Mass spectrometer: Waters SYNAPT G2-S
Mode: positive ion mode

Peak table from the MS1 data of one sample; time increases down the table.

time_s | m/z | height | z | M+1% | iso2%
683 | 733.8815 | 2.6e3 | - | - | -
683 | 796.5305 | 2.6e3 | - | - | -
683 | 713.4721 | 2.5e3 | - | - | -
683 | 763.8937 | 2.5e3 | - | - | -
683 | 754.8903 | 2.3e3 | - | - | -
683 | 764.0883 | 2.3e3 | - | - | -
683 | 706.4622 | 2.2e3 | - | - | -
683 | 784.6962 | 2.2e3 | - | - | -
687 | 805.5025 | 3.6e3 | 1 | 82 | -
687 | 793.7026 | 3.4e3 | - | - | -
687 | 738.4916 | 3.1e3 | - | - | -
687 | 786.4981 | 3.1e3 | - | - | -
687 | 784.8942 | 3.1e3 | - | - | -
687 | 800.5085 | 3.1e3 | - | - | -
687 | 767.2862 | 2.9e3 | - | - | -
687 | 840.5441 | 2.8e3 | - | - | -
687 | 727.4604 | 2.8e3 | - | - | -
687 | 816.5258 | 2.8e3 | - | - | -
687 | 822.5172 | 2.7e3 | - | - | -
687 | 784.3005 | 2.7e3 | - | - | -
687 | 787.4965 | 2.6e3 | - | - | -
687 | 755.2778 | 2.5e3 | - | - | -
687 | 734.0758 | 2.5e3 | - | - | -
687 | 845.5335 | 2.4e3 | - | - | -
692 | 772.5049 | 3.9e3 | - | - | -
692 | 761.4891 | 3.6e3 | - | - | -
692 | 764.2832 | 3.4e3 | - | - | -
692 | 717.4624 | 3.2e3 | - | - | -
692 | 665.4164 | 3.2e3 | - | - | -
692 | 826.5444 | 3.0e3 | - | - | -
692 | 734.4777 | 2.9e3 | - | - | -
692 | 770.6744 | 2.7e3 | - | - | -
692 | 737.2758 | 2.5e3 | - | - | -
692 | 725.0703 | 2.4e3 | - | - | -
692 | 722.9623 | 2.3e3 | - | - | -
692 | 747.9813 | 2.2e3 | - | - | -
695 | 792.3175 | 2.4e3 | - | - | -
699 | 825.1320 | 2.3e3 | - | - | -
707 | 745.4862 | 3.0e3 | - | - | -
707 | 739.2896 | 2.1e3 | - | - | -
707 | 763.5190 | 2.0e3 | - | - | -
712 | 812.5247 | 3.2e3 | - | - | -
712 | 717.4510 | 2.5e3 | - | - | -
712 | 709.4527 | 2.3e3 | - | - | -
712 | 786.7039 | 2.2e3 | - | - | -
712 | 691.4353 | 2.0e3 | - | - | -
712 | 755.3044 | 1.9e3 | - | - | -
712 | 700.9464 | 1.8e3 | - | - | -
712 | 782.9174 | 1.8e3 | - | - | -
712 | 684.4403 | 1.7e3 | - | - | -
712 | 730.1254 | 1.6e3 | - | - | -
716 | 731.4673 | 3.5e3 | - | - | -
716 | 769.4962 | 3.0e3 | - | - | -
716 | 735.4641 | 2.2e3 | - | - | -
716 | 756.4895 | 2.1e3 | - | - | -
716 | 747.3079 | 1.7e3 | - | - | -
716 | 717.2921 | 1.4e3 | - | - | -
721 | 752.4793 | 3.3e3 | - | - | -
721 | 810.5111 | 3.1e3 | - | - | -
721 | 741.4669 | 3.1e3 | - | - | -
721 | 811.5270 | 3.1e3 | - | - | -
721 | 778.5010 | 2.8e3 | - | - | -
721 | 799.4972 | 2.7e3 | - | - | -
721 | 771.5046 | 2.6e3 | - | - | -
721 | 802.5237 | 2.3e3 | - | - | -
721 | 782.4870 | 2.2e3 | - | - | -
721 | 711.6500 | 2.1e3 | - | - | -
721 | 659.4160 | 2.1e3 | - | - | -
721 | 758.2887 | 2.1e3 | - | - | -
721 | 758.5748 | 1.9e3 | - | - | -
721 | 738.4881 | 1.9e3 | - | - | -
721 | 748.8811 | 1.9e3 | - | - | -
721 | 732.6343 | 1.7e3 | - | - | -
721 | 831.5541 | 1.5e3 | - | - | -
724 | 743.4785 | 3.0e3 | - | - | -
724 | 728.4559 | 2.8e3 | - | - | -
724 | 828.5235 | 2.3e3 | - | - | -
724 | 727.8719 | 1.9e3 | - | - | -
724 | 687.4305 | 1.9e3 | - | - | -
724 | 722.4577 | 1.8e3 | - | - | -
724 | 751.6845 | 1.7e3 | - | - | -
724 | 718.4567 | 1.7e3 | - | - | -
728 | 827.5456 | 2.5e3 | - | - | -
728 | 778.5209 | 2.3e3 | - | - | -
728 | 721.4637 | 2.2e3 | - | - | -
728 | 779.4856 | 2.0e3 | - | - | -
728 | 709.2688 | 2.0e3 | - | - | -
728 | 841.5362 | 1.5e3 | - | - | -
733 | 777.5000 | 2.7e3 | - | - | -
733 | 776.5167 | 2.4e3 | - | - | -
733 | 810.5255 | 2.3e3 | - | - | -
733 | 766.4829 | 2.2e3 | - | - | -
733 | 768.8997 | 1.6e3 | - | - | -
733 | 701.4413 | 1.5e3 | - | - | -
733 | 279.0935 | 1.5e3 | - | - | -
733 | 743.4622 | 1.4e3 | - | - | -
733 | 761.9879 | 1.2e3 | - | - | -
736 | 761.5007 | 2.6e3 | - | - | -
736 | 745.4660 | 2.4e3 | - | - | -
736 | 791.4959 | 1.8e3 | - | - | -
736 | 171.1497 | 1.3e3 | - | - | -
741 | 731.4804 | 2.5e3 | - | - | -
741 | 709.4603 | 2.0e3 | - | - | -
741 | 839.5476 | 1.9e3 | - | - | -
741 | 769.0955 | 1.8e3 | - | - | -
741 | 711.4591 | 1.7e3 | - | - | -
745 | 217.1050 | 2.1e3 | - | - | -
749 | 742.4756 | 2.3e3 | - | - | -
749 | 803.5139 | 2.1e3 | - | - | -
749 | 822.5236 | 2.0e3 | 1 | 66 | -
749 | 758.7006 | 1.9e3 | - | - | -
749 | 763.5077 | 1.8e3 | - | - | -
749 | 751.0914 | 1.8e3 | - | - | -
749 | 813.6910 | 1.1e3 | - | - | -
753 | 170.0968 | 3.8e3 | - | - | -
753 | 719.4476 | 3.1e3 | - | - | -
753 | 791.5145 | 1.6e3 | - | - | -
753 | 711.4445 | 1.5e3 | - | - | -
753 | 820.5434 | 1.3e3 | - | - | -
757 | 802.5349 | 3.9e3 | 1 | 57 | -
757 | 796.4998 | 2.3e3 | - | - | -
757 | 752.4930 | 2.2e3 | - | - | -
757 | 726.4784 | 1.7e3 | - | - | -
757 | 751.9807 | 1.5e3 | - | - | -
757 | 814.5395 | 1.4e3 | - | - | -
757 | 790.5205 | 1.4e3 | - | - | -
757 | 788.5214 | 1.2e3 | - | - | -
757 | 814.6819 | 1.1e3 | - | - | -
761 | 781.5555 | 3.0e3 | - | - | -
761 | 847.5595 | 1.9e3 | - | - | -
761 | 799.5258 | 1.4e3 | - | - | -
761 | 787.5330 | 1.0e3 | - | - | -
765 | 820.5300 | 2.8e3 | - | - | -
770 | 770.4758 | 2.6e3 | - | - | -
770 | 776.5034 | 1.6e3 | - | - | -
770 | 760.4930 | 1.4e3 | - | - | -
770 | 184.0737 | 1.3e3 | - | - | -
770 | 750.4683 | 1.1e3 | - | - | -
773 | 772.5057 | 1.8e3 | - | - | -
773 | 841.5536 | 1.5e3 | - | - | -
778 | 829.0481 | 3.9e3 | 1 | 42 | -
778 | 774.4969 | 2.6e3 | - | - | -
778 | 833.5383 | 1.8e3 | - | - | -
778 | 794.5255 | 1.6e3 | - | - | -
778 | 843.5357 | 1.5e3 | - | - | -
778 | 708.4561 | 1.1e3 | - | - | -
782 | 769.4623 | 1.1e3 | - | - | -
785 | 722.4672 | 1.4e3 | - | - | -
790 | 279.0938 | 1.7e3 | - | - | -
799 | 146.9807 | 3.0e3 | - | - | -
799 | 847.5211 | 2.9e3 | - | - | -
799 | 229.1411 | 2.7e3 | - | - | -
799 | 230.1413 | 2.4e3 | - | - | -
799 | 173.0791 | 1.5e3 | - | - | -
802 | 734.5566 | 3.2e3 | - | - | -
815 | 111.9686 | 3.8e3 | - | - | -
815 | 127.9796 | 1.2e3 | - | - | -
815 | 258.8630 | 9.9e2 | - | - | -
815 | 154.9907 | 6.6e2 | - | - | -
820 | 139.9639 | 1.1e3 | - | - | -
820 | 239.8887 | 5.2e2 | - | - | -
820 | 184.8623 | 3.8e2 | - | - | -
823 | 213.8892 | 3.4e3 | 1 | 25 | -
823 | 184.8850 | 1.9e3 | - | - | -
823 | 156.8905 | 1.5e3 | - | - | -
823 | 116.9754 | 1.1e3 | - | - | -
823 | 101.9501 | 1.0e3 | - | - | -
823 | 291.8653 | 7.7e2 | - | - | -
823 | 131.9740 | 6.1e2 | - | - | -
823 | 363.7873 | 6.1e2 | - | - | -
823 | 225.9121 | 4.8e2 | - | - | -
823 | 260.8874 | 4.6e2 | - | - | -
828 | 133.9278 | 3.7e3 | - | - | -
828 | 293.8559 | 1.3e3 | - | - | -
828 | 173.8696 | 9.6e2 | - | - | -
828 | 145.9300 | 7.1e2 | - | - | -
828 | 187.1264 | 5.2e2 | - | - | -
828 | 313.8043 | 4.8e2 | - | - | -
828 | 315.8442 | 4.7e2 | - | - | -
828 | 104.0088 | 2.9e2 | - | - | -
831 | 104.9583 | 4.2e2 | - | - | -
831 | 270.8877 | 4.1e2 | - | - | -
831 | 226.8945 | 3.9e2 | - | - | -
831 | 186.9559 | 2.8e2 | - | - | -
831 | 110.9773 | 2.3e2 | - | - | -
831 | 231.8890 | 1.7e2 | - | - | -
836 | 138.9900 | 2.1e3 | - | - | -
836 | 258.8863 | 2.0e3 | - | - | -
836 | 135.9924 | 1.6e3 | - | - | -
836 | 295.8370 | 1.2e3 | - | - | -
836 | 102.0133 | 9.4e2 | - | - | -
836 | 291.8608 | 7.6e2 | - | - | -
836 | 136.4625 | 7.2e2 | - | - | -
836 | 408.7863 | 6.9e2 | - | - | -
836 | 171.4200 | 6.2e2 | - | - | -
836 | 122.9696 | 5.2e2 | - | - | -
836 | 140.9951 | 4.4e2 | - | - | -
836 | 305.8636 | 4.4e2 | - | - | -
836 | 413.7527 | 4.4e2 | - | - | -
836 | 278.8473 | 4.1e2 | - | - | -
836 | 205.4156 | 4.1e2 | - | - | -
836 | 156.9670 | 4.0e2 | - | - | -
836 | 111.4611 | 4.0e2 | - | - | -
836 | 115.9396 | 3.5e2 | - | - | -
836 | 235.8717 | 3.4e2 | - | - | -
836 | 261.8575 | 3.4e2 | - | - | -
836 | 336.8634 | 3.3e2 | - | - | -
836 | 285.8801 | 3.2e2 | - | - | -
840 | 262.8574 | 3.5e3 | - | - | -
840 | 217.8598 | 2.0e3 | - | - | -
840 | 172.8624 | 1.3e3 | - | - | -
840 | 210.4088 | 8.0e2 | - | - | -
840 | 260.8614 | 6.9e2 | - | - | -
840 | 240.3926 | 6.4e2 | - | - | -
840 | 187.4061 | 6.0e2 | - | - | -
840 | 248.3588 | 5.4e2 | - | - | -
840 | 127.4576 | 4.8e2 | - | - | -
840 | 174.8780 | 4.2e2 | - | - | -
840 | 223.8718 | 4.1e2 | - | - | -
840 | 253.8550 | 3.8e2 | - | - | -
840 | 379.7887 | 3.6e2 | - | - | -
840 | 225.8587 | 3.5e2 | - | - | -
840 | 249.3957 | 3.2e2 | - | - | -
840 | 159.9682 | 3.2e2 | - | - | -
840 | 231.9607 | 3.1e2 | - | - | -
840 | 402.8110 | 3.1e2 | - | - | -
840 | 328.8357 | 2.8e2 | - | - | -
840 | 451.7891 | 2.8e2 | - | - | -
843 | 172.9775 | 1.8e3 | - | - | -
843 | 218.8675 | 1.6e3 | - | - | -
843 | 303.8835 | 1.4e3 | - | - | -
843 | 453.7847 | 9.9e2 | - | - | -
843 | 262.3570 | 7.0e2 | - | - | -
843 | 278.3422 | 4.8e2 | - | - | -
843 | 313.8472 | 4.7e2 | - | - | -
843 | 276.8919 | 4.7e2 | - | - | -
843 | 409.7608 | 4.6e2 | - | - | -
843 | 185.8933 | 4.4e2 | - | - | -
843 | 240.8937 | 4.2e2 | - | - | -
843 | 189.8642 | 2.5e2 | - | - | -
843 | 263.8566 | 2.3e2 | - | - | -
843 | 209.8745 | 2.3e2 | - | - | -
848 | 411.7560 | 2.1e3 | - | - | -
848 | 412.7648 | 8.2e2 | - | - | -
848 | 219.9257 | 7.0e2 | - | - | -
848 | 216.9322 | 5.5e2 | - | - | -
848 | 273.8940 | 4.7e2 | - | - | -
848 | 180.4250 | 4.5e2 | - | - | -
848 | 127.9737 | 3.8e2 | - | - | -
848 | 259.8533 | 3.4e2 | - | - | -
848 | 229.8835 | 3.2e2 | - | - | -
848 | 257.8888 | 2.9e2 | - | - | -
848 | 219.4136 | 2.7e2 | - | - | -
848 | 102.4560 | 2.7e2 | - | - | -
848 | 256.8825 | 2.5e2 | - | - | -
848 | 119.0891 | 2.0e2 | - | - | -
851 | 209.9462 | 7.5e2 | - | - | -
851 | 206.9488 | 6.3e2 | - | - | -
851 | 196.4110 | 5.2e2 | - | - | -
851 | 276.8858 | 5.0e2 | - | - | -
851 | 334.8214 | 4.7e2 | - | - | -
851 | 226.3943 | 4.2e2 | - | - | -
851 | 116.9272 | 3.2e2 | - | - | -
851 | 263.8704 | 2.8e2 | - | - | -
856 | 445.8043 | 6.9e2 | - | - | -
856 | 226.9529 | 3.0e2 | - | - | -
856 | 408.7925 | 2.8e2 | - | - | -
859 | 199.9427 | 3.9e2 | - | - | -
859 | 235.8693 | 3.5e2 | - | - | -
859 | 207.9859 | 2.8e2 | - | - | -
859 | 219.8787 | 2.5e2 | - | - | -
859 | 574.6889 | 1.6e2 | - | - | -
864 | 238.9379 | 5.5e2 | - | - | -
864 | 287.9195 | 4.9e2 | - | - | -
864 | 280.8640 | 4.9e2 | - | - | -
864 | 216.8708 | 2.9e2 | - | - | -
864 | 289.9035 | 2.2e2 | - | - | -
864 | 454.7876 | 2.1e2 | - | - | -
864 | 248.8592 | 1.9e2 | - | - | -
864 | 114.9586 | 1.6e2 | - | - | -
868 | 189.9445 | 4.8e2 | - | - | -
868 | 227.9387 | 3.6e2 | - | - | -
868 | 182.0594 | 3.5e2 | - | - | -
868 | 404.7797 | 2.5e2 | - | - | -
868 | 239.9568 | 2.0e2 | - | - | -
871 | 144.9929 | 2.0e2 | - | - | -
871 | 214.8867 | 1.5e2 | - | - | -
876 | 329.8076 | 2.0e2 | - | - | -
879 | 255.8809 | 6.1e2 | - | - | -
879 | 141.9370 | 2.7e2 | - | - | -
